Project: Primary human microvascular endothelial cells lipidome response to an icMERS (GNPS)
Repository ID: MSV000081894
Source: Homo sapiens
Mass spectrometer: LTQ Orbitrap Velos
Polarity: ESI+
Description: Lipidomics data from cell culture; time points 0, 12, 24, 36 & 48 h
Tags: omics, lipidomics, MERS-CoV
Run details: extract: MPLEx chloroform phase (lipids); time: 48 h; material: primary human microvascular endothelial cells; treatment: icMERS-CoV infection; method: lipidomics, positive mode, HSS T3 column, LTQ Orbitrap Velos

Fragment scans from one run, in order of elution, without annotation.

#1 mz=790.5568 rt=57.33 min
{"mz_values": [605.5775, 184.0354, 747.5485, 649.5425, 185.0259, 731.5084, 186.0540, 772.7552], "intensity_values": [100, 12, 12, 11, 4, 4, 3, 1]}

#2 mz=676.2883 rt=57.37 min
{"mz_values": [658.7848, 657.7138, 620.5741, 369.4101, 364.3630, 535.5790, 616.8115, 619.7208, 282.3081, 631.6558, 575.5969, 184.1255, 615.7017, 618.7419, 281.2170, 617.8785, 392.4387, 641.5787], "intensity_values": [100, 60, 18, 15, 14, 12, 12, 11, 11, 9, 9, 9, 9, 8, 8, 8, 8, 7]}

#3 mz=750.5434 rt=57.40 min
{"mz_values": [364.2558, 387.2929, 184.0914, 732.5907, 392.3103, 390.2569, 185.0482, 609.5341, 359.2888, 266.2657, 361.3052, 364.8583, 186.0338, 626.5545, 393.2855], "intensity_values": [100, 40, 23, 19, 17, 13, 6, 5, 4, 4, 3, 3, 2, 1, 1]}

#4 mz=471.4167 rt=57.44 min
{"mz_values": [201.1463, 173.1258, 415.2947, 219.1538, 453.4796, 243.1742, 202.1808, 204.1794, 454.5473, 217.2372, 187.1383, 145.1761, 429.5044, 359.4073], "intensity_values": [100, 23, 10, 9, 9, 9, 5, 3, 3, 3, 3, 3, 3, 2]}

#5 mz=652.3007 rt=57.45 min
{"mz_values": [283.2719, 634.7375, 635.6141, 509.2992, 295.2395, 596.5824, 633.7050, 617.7025, 607.5781, 594.7567, 616.7001, 592.6841, 340.0222, 296.3007, 606.8027, 595.9687, 578.5772, 523.4970], "intensity_values": [100, 36, 16, 15, 8, 8, 7, 4, 4, 3, 3, 2, 2, 2, 2, 2, 2, 2]}

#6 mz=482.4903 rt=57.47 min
{"mz_values": [465.4819, 464.4934, 424.4326, 425.4360, 447.5362, 426.3730, 283.3109, 422.3860, 340.4202, 339.3530, 199.2050, 381.3679, 325.3329, 436.5111, 466.1149, 454.4642, 366.4368, 384.4041], "intensity_values": [100, 46, 31, 7, 6, 6, 4, 4, 3, 3, 3, 2, 2, 2, 2, 2, 2, 2]}

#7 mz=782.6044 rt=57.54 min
{"mz_values": [184.0463, 723.5811, 641.6367, 599.5692, 627.6529, 764.8232, 765.5914, 739.6523, 496.3815, 724.6736, 577.6646, 642.3784, 763.9321], "intensity_values": [100, 92, 56, 15, 3, 2, 2, 2, 2, 1, 1, 1, 1]}

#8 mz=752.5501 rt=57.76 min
{"mz_values": [364.2766, 390.2747, 389.3547, 734.5834, 611.5281, 363.4300, 266.2760, 392.2587, 365.2824, 362.2693, 388.4083, 512.2824, 391.2805, 361.2546], "intensity_values": [100, 51, 47, 26, 25, 18, 4, 4, 3, 2, 1, 1, 1, 1]}

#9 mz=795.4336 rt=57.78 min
{"mz_values": [654.6258, 778.4048, 184.0648, 653.6373, 554.4185, 185.0392, 776.8088, 421.3884, 439.3493, 555.5381], "intensity_values": [100, 48, 32, 21, 3, 2, 2, 1, 1, 1]}

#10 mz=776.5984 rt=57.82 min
{"mz_values": [390.2731, 184.0643, 387.2994, 758.6018, 185.0337, 392.3725, 591.6080, 186.1387, 635.5840, 390.9689, 733.6362, 652.6719, 416.3498, 385.2717, 510.3511, 292.3121, 759.5507, 388.3519], "intensity_values": [100, 52, 32, 19, 16, 9, 9, 7, 7, 3, 3, 3, 2, 2, 2, 2, 1, 1]}

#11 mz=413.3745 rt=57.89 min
{"mz_values": [395.4289, 396.3998, 159.1078, 297.2949, 394.7282, 313.2630, 331.3354, 255.1910, 227.2074, 301.2964, 273.3018, 135.1284, 215.1692, 161.0510, 241.2468, 173.2101, 191.1820, 201.2133], "intensity_values": [100, 33, 13, 12, 10, 9, 8, 7, 6, 6, 6, 5, 5, 4, 4, 4, 4, 4]}

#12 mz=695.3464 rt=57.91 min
{"mz_values": [678.3148, 373.1216, 371.0562, 372.0427, 639.5214, 340.0043, 676.7623, 321.3501, 636.0002, 552.2823, 580.2245, 637.8316, 638.5755, 566.1980, 594.2639, 524.1762, 647.6264, 650.6447], "intensity_values": [100, 24, 12, 12, 9, 9, 6, 6, 4, 3, 3, 3, 3, 3, 3, 3, 3, 2]}

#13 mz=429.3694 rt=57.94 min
{"mz_values": [411.5002, 341.0683, 412.4513, 165.0927, 359.3141, 373.4154, 205.0442, 318.8634], "intensity_values": [100, 57, 33, 27, 20, 15, 15, 13]}

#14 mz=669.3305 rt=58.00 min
{"mz_values": [652.2975, 295.3079, 340.0686, 277.2956, 650.8441, 649.9889, 613.6489, 296.2731], "intensity_values": [100, 54, 22, 8, 7, 3, 3, 1]}

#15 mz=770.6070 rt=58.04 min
{"mz_values": [629.5922, 184.0537, 710.5742, 711.5734, 630.2104, 709.6072], "intensity_values": [100, 47, 11, 8, 2, 1]}

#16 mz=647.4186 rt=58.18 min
{"mz_values": [591.3569, 647.4191, 535.2945, 479.2322, 423.1703], "intensity_values": [100, 82, 67, 30, 5]}

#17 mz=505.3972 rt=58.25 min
{"mz_values": [487.5599, 393.4319, 488.5374, 469.4845, 323.3567, 235.2319, 449.5401, 459.4700, 123.1292, 421.4567, 137.1688, 351.3222, 490.5693, 309.2797, 347.3572, 489.4580, 165.1932, 253.1941], "intensity_values": [100, 14, 9, 8, 7, 7, 7, 7, 7, 7, 7, 6, 6, 5, 5, 5, 5, 4]}

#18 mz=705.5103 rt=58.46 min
{"mz_values": [564.6545, 687.5558, 365.2631, 366.2650, 649.4118, 391.3749, 392.3571, 647.5434, 367.3476, 364.2699, 563.6535, 393.2849, 390.3018, 341.3146, 227.2260, 688.5262, 342.3481, 312.3386], "intensity_values": [100, 32, 24, 22, 20, 15, 12, 9, 9, 8, 8, 8, 5, 5, 4, 3, 3, 3]}

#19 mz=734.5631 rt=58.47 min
{"mz_values": [184.0136, 593.5889, 647.4350, 266.2362, 716.6850, 592.6602, 717.6106, 591.5461, 699.6705, 185.0229, 715.7555, 292.2648, 496.2797, 676.7474], "intensity_values": [100, 25, 10, 7, 4, 3, 3, 3, 2, 2, 1, 1, 1, 1]}

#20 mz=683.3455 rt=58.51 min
{"mz_values": [666.2521, 309.3025, 340.0344, 291.2890, 627.5126, 664.8007, 537.6859, 666.9954, 536.5161, 626.8036, 637.9366, 309.9659, 559.6332, 625.5798, 563.5082, 412.4661, 376.3341, 279.2732], "intensity_values": [100, 79, 25, 14, 10, 8, 4, 2, 2, 1, 1, 1, 1, 1, 1, 1, 1, 1]}

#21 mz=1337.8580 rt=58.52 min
{"mz_values": [1319.9550, 1134.8416, 770.6537, 630.6374, 772.6644, 1116.9525, 648.8942, 970.9330, 971.8214, 1222.5442, 785.2020, 851.7231, 836.4848, 1134.0901, 1010.9315, 510.4235, 1175.8120, 796.6000], "intensity_values": [100, 82, 68, 58, 56, 47, 39, 28, 26, 22, 19, 18, 17, 16, 16, 15, 15, 15]}

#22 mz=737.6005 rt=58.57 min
{"mz_values": [340.3542, 481.3664, 662.5667, 540.4647, 198.2101, 422.3956, 366.3754, 316.2188, 283.2703, 705.6493, 719.7129, 406.3242, 166.1776, 681.6125, 720.7141, 380.2633, 482.2930, 184.1196], "intensity_values": [100, 99, 75, 35, 12, 11, 10, 10, 9, 4, 3, 3, 2, 2, 2, 1, 1, 1]}

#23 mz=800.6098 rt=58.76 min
{"mz_values": [184.0221, 741.5400, 757.5561, 659.6555, 782.7839, 677.6617, 185.0871, 756.7055, 758.4999, 742.6263, 615.5562, 740.8400, 617.5673, 658.6105, 186.0662, 783.6954, 504.3949, 765.6185], "intensity_values": [100, 28, 27, 7, 4, 4, 3, 3, 2, 2, 2, 2, 1, 1, 1, 1, 1, 1]}

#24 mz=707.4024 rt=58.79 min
{"mz_values": [351.3602, 690.3117, 322.0143, 333.3593, 688.5059, 662.6272, 566.6949, 350.1517, 687.4820, 184.0929, 651.5509, 691.0096], "intensity_values": [100, 68, 34, 24, 3, 3, 2, 2, 1, 1, 1, 1]}

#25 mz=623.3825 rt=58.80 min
{"mz_values": [511.2584, 567.3207, 455.1960, 399.1337, 623.3837], "intensity_values": [100, 29, 26, 3, 3]}

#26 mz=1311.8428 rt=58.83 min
{"mz_values": [746.6349, 788.7599, 1293.9553, 971.8157, 762.8163, 566.6592, 772.7930, 1091.1326, 1082.7529, 720.7143, 769.7902, 1266.0455, 1149.9449, 813.9506, 487.4109, 1280.1930, 1219.0238, 760.9163], "intensity_values": [100, 30, 23, 15, 11, 10, 9, 6, 6, 6, 5, 5, 5, 5, 5, 5, 5, 4]}

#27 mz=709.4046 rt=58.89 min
{"mz_values": [692.2392, 351.3590, 353.3858, 352.3679, 653.5858, 322.0245, 324.0286, 690.5176, 323.0657, 563.6578, 664.5333, 585.6605, 692.9958, 673.8398, 562.4899, 651.6849, 622.4823, 648.3493], "intensity_values": [100, 61, 32, 26, 16, 15, 14, 9, 8, 6, 5, 5, 4, 3, 2, 2, 2, 2]}

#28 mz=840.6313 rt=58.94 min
{"mz_values": [184.0702, 655.6432, 185.0325, 186.0070, 822.7470, 793.7602, 526.4335, 753.6758, 555.5599, 717.5497, 525.4880], "intensity_values": [100, 90, 25, 9, 5, 2, 1, 1, 1, 1, 1]}

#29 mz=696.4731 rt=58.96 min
{"mz_values": [679.1681, 322.2397, 425.3837, 321.2886, 638.7244, 677.9196, 651.5877, 311.3217, 549.4675, 640.4295, 411.3380, 650.8811, 648.4949, 339.9782, 661.6478, 660.7004, 641.5250, 633.6173], "intensity_values": [100, 16, 15, 12, 11, 11, 10, 10, 10, 7, 7, 6, 5, 4, 4, 4, 4, 3]}

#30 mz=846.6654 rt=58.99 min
{"mz_values": [661.6990, 788.6974, 705.6220, 184.0338, 787.6708, 828.9124, 829.7339, 309.3690, 659.7141, 786.7204, 526.3993, 297.2415, 580.4879, 660.6165, 811.0562, 564.3780, 282.8335, 534.5747], "intensity_values": [100, 80, 71, 56, 43, 19, 11, 9, 6, 5, 4, 4, 4, 3, 3, 3, 3, 3]}

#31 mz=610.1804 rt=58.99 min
{"mz_values": [355.0686, 221.0835, 285.0085, 281.0501, 400.9830, 149.0443, 299.0606, 266.9980, 415.0351, 239.0941, 147.0651, 418.9936, 344.9754, 326.9648, 225.0421, 167.0548, 489.0533, 341.0163], "intensity_values": [100, 36, 28, 25, 19, 17, 17, 16, 11, 11, 6, 5, 5, 4, 3, 2, 2, 2]}

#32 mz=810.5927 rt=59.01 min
{"mz_values": [184.0725, 627.5286, 146.9811, 751.5204, 605.5474, 810.5931, 440.4806, 441.4843, 467.2512, 124.9992, 185.0764, 526.3232, 469.2657, 441.2346], "intensity_values": [100, 91, 69, 59, 39, 34, 11, 6, 3, 2, 1, 1, 1, 1]}

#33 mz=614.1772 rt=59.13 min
{"mz_values": [357.0658, 359.0637, 358.0662, 356.0688, 223.0799, 221.0832, 283.0468, 355.0682, 287.0052, 149.0441, 404.9775, 301.0577, 222.0837, 281.0498, 402.9799, 151.0410, 268.9951, 419.0309], "intensity_values": [100, 65, 47, 26, 25, 25, 22, 21, 20, 18, 15, 14, 13, 12, 11, 11, 11, 11]}

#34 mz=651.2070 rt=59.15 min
{"mz_values": [539.3117, 483.2593, 297.2800, 479.8415, 408.8516, 586.3326, 615.4267, 360.9827, 643.2315, 126.0008, 120.8426, 218.9398, 331.8308, 313.1173, 248.2908, 99.9512], "intensity_values": [100, 82, 62, 56, 51, 49, 48, 48, 45, 44, 44, 42, 42, 41, 38, 34]}

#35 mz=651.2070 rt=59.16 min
{"mz_values": [595.4338, 633.6868, 632.7037, 594.5898, 591.7148, 539.5658, 634.7072, 593.6563, 297.2818, 605.8033, 255.2382, 623.6797, 576.5684, 587.7910, 606.7327, 538.6752, 590.7756, 505.5606], "intensity_values": [100, 51, 39, 13, 13, 11, 10, 7, 5, 5, 5, 5, 4, 4, 4, 4, 4, 4]}

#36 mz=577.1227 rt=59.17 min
{"mz_values": [559.5956, 558.6024, 355.0769, 221.0590, 415.1245, 540.5305, 447.3527, 326.3611, 448.4518, 489.2771, 281.0493, 541.6350, 531.5506, 521.4676, 530.6315, 516.5732, 195.2372, 239.1361], "intensity_values": [100, 98, 21, 16, 15, 15, 12, 11, 11, 10, 9, 9, 9, 8, 8, 8, 6, 6]}

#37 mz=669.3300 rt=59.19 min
{"mz_values": [557.3724, 283.2619, 311.2929, 613.4352, 284.2654, 501.3102, 312.2966, 539.3605, 340.0032, 95.0849, 109.1007, 595.4230, 387.2056, 97.1003, 111.1159, 538.4781, 123.1157, 183.1016], "intensity_values": [100, 63, 58, 41, 15, 15, 15, 10, 9, 6, 4, 3, 3, 3, 3, 3, 2, 2]}

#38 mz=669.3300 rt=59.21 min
{"mz_values": [613.4849, 652.3988, 311.2860, 651.7565, 295.2870, 283.2981, 650.6650, 340.0868, 557.3610, 312.3126, 284.2318, 277.2637, 538.6470, 611.6580], "intensity_values": [100, 24, 23, 23, 22, 20, 10, 8, 8, 5, 5, 3, 2, 1]}

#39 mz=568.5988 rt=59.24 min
{"mz_values": [568.5938, 550.6464, 512.3334, 551.6688, 549.6749, 511.3583, 296.3628], "intensity_values": [100, 6, 6, 3, 1, 1, 1]}

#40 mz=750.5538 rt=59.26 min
{"mz_values": [663.4991, 609.6587, 707.6688, 390.4299, 608.6495, 664.5035, 715.4747, 364.3737, 565.5226, 607.5850, 337.2575, 732.7297, 185.1037, 184.1367, 175.1566, 626.7389, 173.0835, 393.4335], "intensity_values": [100, 37, 28, 28, 21, 14, 13, 13, 9, 8, 8, 7, 6, 6, 5, 5, 4, 4]}

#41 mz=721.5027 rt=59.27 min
{"mz_values": [184.0726, 551.3215, 185.0753, 607.3749, 495.2705, 581.5317, 166.8851, 167.8608, 613.5049, 221.9114, 114.0163, 702.2781, 472.2774, 257.9796, 112.1405], "intensity_values": [100, 20, 19, 11, 9, 8, 5, 5, 4, 4, 4, 4, 4, 4, 4]}

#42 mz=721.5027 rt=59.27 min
{"mz_values": [663.6481, 581.6765, 184.1078, 580.5724, 185.0895, 662.7033, 705.6254, 579.6572, 607.4794, 704.9437, 466.3756, 434.6838, 534.3139, 517.2837, 451.6899, 609.3839, 712.7437, 526.5054], "intensity_values": [100, 48, 35, 28, 9, 9, 5, 5, 5, 2, 2, 2, 2, 1, 1, 1, 1, 1]}

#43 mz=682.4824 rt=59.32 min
{"mz_values": [665.5739, 411.3807, 664.5742, 626.5829, 549.8143, 666.8113, 467.6735, 535.7252, 629.6693, 442.1968, 556.6091, 395.4237, 646.0270, 564.5234, 408.4214, 570.2847, 469.6690, 372.1838], "intensity_values": [100, 29, 28, 12, 9, 8, 8, 8, 8, 6, 6, 6, 5, 5, 5, 4, 4, 4]}

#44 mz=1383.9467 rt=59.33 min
{"mz_values": [1020.8470, 1182.8248, 1085.3591, 815.6350, 1075.6342, 327.0963, 1183.4508, 746.8480, 388.2012, 647.5948, 818.6104, 789.6071, 1121.7977, 814.9360, 678.3501, 752.5448], "intensity_values": [100, 61, 40, 19, 15, 12, 11, 9, 7, 7, 6, 6, 4, 4, 3, 2]}

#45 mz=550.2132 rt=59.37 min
{"mz_values": [221.0834, 295.1017, 225.0420, 239.0940, 149.0441, 281.0499, 369.1201, 299.0603, 207.0315, 147.0649, 265.2706, 355.0685, 264.2674, 95.0848, 313.1116, 167.0553, 109.1008, 209.0110], "intensity_values": [100, 31, 30, 29, 26, 24, 23, 16, 13, 10, 9, 9, 9, 4, 3, 3, 2, 2]}

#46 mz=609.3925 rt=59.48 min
{"mz_values": [355.1017, 553.3974, 552.4464, 497.3454, 281.0819, 371.1180, 577.2348, 221.1049, 591.7188, 496.3412, 593.1934, 267.0030, 551.5449], "intensity_values": [100, 83, 18, 5, 5, 5, 5, 5, 4, 3, 3, 2, 2]}

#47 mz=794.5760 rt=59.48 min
{"mz_values": [184.0724, 132.1377, 653.5453, 164.0075, 124.9993, 751.5263, 735.5254, 264.2658, 185.0764, 631.5672], "intensity_values": [100, 57, 13, 3, 2, 2, 2, 1, 1, 1]}

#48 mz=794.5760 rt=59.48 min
{"mz_values": [653.6660, 184.0201, 751.7159, 735.6044, 734.7485, 750.6169, 652.5884, 495.4001, 663.5766, 609.6537, 613.6564, 776.7175, 405.2717, 611.6631, 607.7004, 639.6331, 406.3625, 777.7339], "intensity_values": [100, 46, 22, 21, 13, 8, 8, 6, 5, 5, 4, 4, 4, 4, 4, 4, 3, 3]}

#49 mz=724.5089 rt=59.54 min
{"mz_values": [311.2661, 665.4794, 364.2235, 664.4506, 663.5524, 706.6808, 707.5533, 681.4626, 581.4135, 667.5477, 361.2771, 605.6494, 600.6175, 705.9062, 668.4539, 623.3771, 367.3268, 184.1264], "intensity_values": [100, 37, 26, 15, 11, 9, 8, 7, 6, 4, 4, 3, 3, 2, 2, 2, 1, 1]}

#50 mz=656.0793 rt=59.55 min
{"mz_values": [637.7008, 371.3787, 638.7045, 341.3261, 203.1631, 599.5817, 600.5707, 372.3761, 297.3100, 639.7488, 367.3291, 229.2490, 342.3841, 161.1632, 581.5435, 553.6873, 215.2147, 315.2764], "intensity_values": [100, 67, 63, 38, 20, 16, 15, 13, 13, 11, 11, 11, 11, 10, 10, 9, 9, 9]}

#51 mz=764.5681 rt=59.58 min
{"mz_values": [184.0656, 579.6766, 663.6091, 185.1266, 404.4278, 186.1254, 378.2687, 584.7476, 264.2809, 387.3567, 664.5138, 748.6684, 746.7482, 236.1732, 446.4138, 747.6774, 607.6227, 498.4141], "intensity_values": [100, 92, 34, 22, 14, 9, 6, 5, 4, 4, 2, 2, 2, 2, 2, 2, 2, 2]}

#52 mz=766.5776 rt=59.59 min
{"mz_values": [389.3033, 102.1271, 184.0725, 378.2752, 103.1304, 361.2715, 280.2976, 185.0765, 186.0759, 377.3031, 95.0850, 121.1009, 403.3168, 105.0691, 264.2677, 109.1003, 107.0852, 406.3043], "intensity_values": [100, 59, 22, 17, 16, 9, 5, 3, 3, 3, 2, 2, 2, 2, 2, 2, 2, 2]}

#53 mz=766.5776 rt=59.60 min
{"mz_values": [378.2975, 389.3325, 748.6381, 406.3558, 625.6452, 361.3674, 184.0526, 378.9220, 280.3055, 390.2611, 364.3452, 749.7078, 404.4237, 512.3786, 581.6182], "intensity_values": [100, 40, 21, 17, 6, 4, 4, 3, 3, 2, 2, 2, 2, 1, 1]}

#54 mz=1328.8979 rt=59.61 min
{"mz_values": [665.5583, 664.5284, 663.5769, 608.5120, 666.4869, 609.5421, 496.3112, 552.4550, 607.4231, 495.4418, 497.4484, 551.4510, 553.4787, 610.5670, 440.2922, 439.3202, 327.2610, 554.3556], "intensity_values": [100, 98, 48, 40, 36, 33, 32, 24, 18, 18, 17, 17, 16, 8, 7, 6, 5, 4]}

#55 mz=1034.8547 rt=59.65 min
{"mz_values": [371.4121, 370.4118, 372.3896], "intensity_values": [100, 92, 32]}

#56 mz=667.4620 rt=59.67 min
{"mz_values": [498.2724, 499.2762, 442.2101, 497.2695, 441.2080, 443.2131, 496.2612, 555.3388, 386.1443, 385.1441, 554.3361, 384.1410, 440.2041, 551.2958, 428.0650, 583.8088, 656.0988, 555.1288], "intensity_values": [100, 77, 52, 42, 31, 27, 14, 11, 10, 9, 9, 8, 7, 4, 4, 4, 4, 3]}

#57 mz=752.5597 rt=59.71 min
{"mz_values": [392.3436, 361.3198, 734.6185, 364.4133, 611.7480, 389.3587, 628.6973, 665.6452, 390.3724, 627.6611, 709.6563, 735.5795, 294.3131, 663.9850, 664.7778], "intensity_values": [100, 20, 15, 12, 7, 6, 5, 4, 3, 2, 2, 1, 1, 1, 1]}

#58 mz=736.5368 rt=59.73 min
{"mz_values": [184.0724, 185.0762, 551.3276, 495.2650, 266.2830, 186.0774, 607.3898, 227.1993, 294.3138, 228.2008, 284.2663, 283.2618, 255.8823, 656.0460, 364.8768, 436.6690, 316.8351, 232.2601], "intensity_values": [100, 23, 15, 14, 10, 7, 7, 6, 4, 4, 3, 3, 3, 2, 2, 2, 2, 2]}

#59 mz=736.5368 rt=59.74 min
{"mz_values": [663.4918, 184.0342, 551.5340, 719.6671, 718.6880, 185.0913, 228.2753, 607.4645, 283.2455, 284.2906, 595.7737, 701.6556, 186.1316, 664.5800, 680.5460, 676.6126, 590.5451, 221.1829], "intensity_values": [100, 35, 14, 9, 9, 8, 6, 6, 6, 4, 4, 3, 2, 2, 2, 2, 1, 1]}

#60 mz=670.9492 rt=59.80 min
{"mz_values": [654.0271, 614.4935, 652.7550, 311.3520, 312.3578, 283.3514, 523.6323, 313.3665, 615.5447, 425.4750, 397.3893, 613.7971, 296.3440, 419.4673, 221.0447, 285.2643, 537.5920, 635.7305], "intensity_values": [100, 63, 57, 50, 45, 41, 41, 28, 27, 24, 21, 19, 18, 12, 11, 11, 10, 10]}

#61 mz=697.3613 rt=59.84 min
{"mz_values": [681.2551, 324.3429, 323.3698, 339.9967, 680.0510, 341.0721, 679.0816, 663.6718, 681.8762], "intensity_values": [100, 62, 37, 22, 6, 4, 3, 2, 1]}

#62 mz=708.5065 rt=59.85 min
{"mz_values": [607.3884, 551.3264, 663.4507, 495.2635], "intensity_values": [100, 82, 44, 26]}

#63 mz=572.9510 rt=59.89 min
{"mz_values": [555.6019, 554.5195, 556.5228, 515.5743, 537.5892, 383.3492, 563.8578, 517.4730, 475.5193, 536.5605, 249.2195, 411.3933, 516.5792, 499.4102, 265.1230, 315.0960, 447.4654, 263.2994], "intensity_values": [100, 55, 16, 16, 10, 9, 8, 7, 6, 6, 6, 6, 5, 5, 5, 4, 4, 4]}

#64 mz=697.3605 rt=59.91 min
{"mz_values": [323.3470, 680.2243, 339.9670, 305.3616, 678.5098, 340.6783, 193.2128, 324.2819], "intensity_values": [100, 97, 29, 18, 3, 2, 1, 1]}

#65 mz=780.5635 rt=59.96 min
{"mz_values": [639.5906, 390.3012, 391.3251, 392.3048, 762.6325, 393.2865, 394.2995, 388.3006, 389.3442, 418.3991, 387.2792, 364.2421, 720.3751, 721.4493, 761.6441, 417.3474, 763.6133, 736.6126], "intensity_values": [100, 67, 25, 21, 19, 17, 9, 9, 5, 4, 4, 3, 2, 2, 2, 2, 1, 1]}

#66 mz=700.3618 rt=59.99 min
{"mz_values": [683.3665, 323.3783, 342.1178, 681.7779, 340.0385, 680.4590, 343.0507, 308.3173, 139.1436, 529.4689, 473.4176, 641.0264, 642.4980, 601.5204, 658.0139, 647.1238, 487.3416, 304.8538], "intensity_values": [100, 31, 20, 10, 6, 4, 3, 3, 2, 2, 2, 2, 2, 1, 1, 1, 1, 1]}

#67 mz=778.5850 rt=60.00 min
{"mz_values": [392.3069, 387.2783, 760.5715, 637.6708, 390.2496, 734.6705, 418.3384, 184.1507, 593.7502, 735.6777, 420.3974, 389.3916, 510.3125, 743.7468, 403.4537, 761.6738, 379.3686, 312.3551], "intensity_values": [100, 31, 17, 5, 4, 3, 2, 2, 2, 2, 2, 2, 2, 1, 1, 1, 1, 1]}

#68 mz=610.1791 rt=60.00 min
{"mz_values": [356.0688, 221.0834, 285.0084, 355.0685, 286.0085, 149.0441, 281.0500, 401.9836, 266.9978, 222.0841, 282.0503, 299.0602, 267.9980, 400.9826, 300.0603, 147.0650, 239.0941, 345.9743], "intensity_values": [100, 79, 78, 72, 54, 53, 45, 45, 43, 38, 35, 33, 32, 24, 24, 22, 20, 15]}

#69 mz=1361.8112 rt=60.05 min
{"mz_values": [996.9440, 995.8812, 1157.9955, 997.8342, 1158.9425, 994.8297, 1159.9844, 1157.1467, 1343.7635, 730.3371, 796.7764, 1287.4264, 1288.9060, 943.3111, 750.4633, 1139.9038], "intensity_values": [100, 96, 86, 83, 76, 58, 34, 28, 18, 17, 10, 9, 9, 9, 8, 8]}

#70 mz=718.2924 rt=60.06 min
{"mz_values": [577.5352, 184.0521, 700.6565, 699.5971, 379.3336, 701.6385, 380.3827, 365.3795, 393.3829, 364.3474, 657.6318, 658.7014, 377.8086, 405.4528, 659.7176, 340.3077, 392.4139, 304.0287], "intensity_values": [100, 78, 39, 21, 13, 12, 8, 8, 8, 7, 5, 5, 5, 5, 4, 4, 4, 4]}

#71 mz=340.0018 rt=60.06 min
{"mz_values": [130.9909, 340.0034, 276.0416, 196.9824, 218.9844, 91.0079, 105.0236, 230.0206, 121.0185, 104.0160, 216.9882, 263.0091, 107.0532, 248.0095, 118.9902, 124.0225, 309.9938, 168.9874], "intensity_values": [100, 97, 82, 19, 10, 8, 8, 8, 7, 6, 5, 4, 3, 3, 3, 3, 2, 2]}

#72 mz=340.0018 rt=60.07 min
{"mz_values": [276.0650, 263.0208, 104.1184, 265.3131, 322.3480, 219.0451, 109.0910, 197.0460, 277.0406, 121.1613, 130.0784, 323.2783, 321.7292, 124.0374, 282.3253, 304.9814, 131.1356, 325.0238], "intensity_values": [100, 26, 21, 14, 9, 8, 7, 5, 4, 4, 4, 4, 3, 3, 3, 3, 2, 2]}

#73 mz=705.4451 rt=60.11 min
{"mz_values": [184.0724, 656.0816, 186.0497, 535.3877, 206.8466, 420.8459, 632.9736, 635.3952, 261.2669, 187.9201], "intensity_values": [100, 23, 20, 20, 19, 18, 18, 18, 16, 15]}

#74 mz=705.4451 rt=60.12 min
{"mz_values": [687.7416, 564.6184, 686.7845, 184.0965, 649.5428, 645.7094, 647.6335, 617.6246, 688.7560, 631.8043, 669.8278, 255.2861, 393.2932, 577.8848, 607.7713, 644.9184, 579.4745, 643.7001], "intensity_values": [100, 37, 35, 29, 22, 17, 13, 13, 12, 10, 10, 9, 7, 7, 7, 7, 6, 5]}
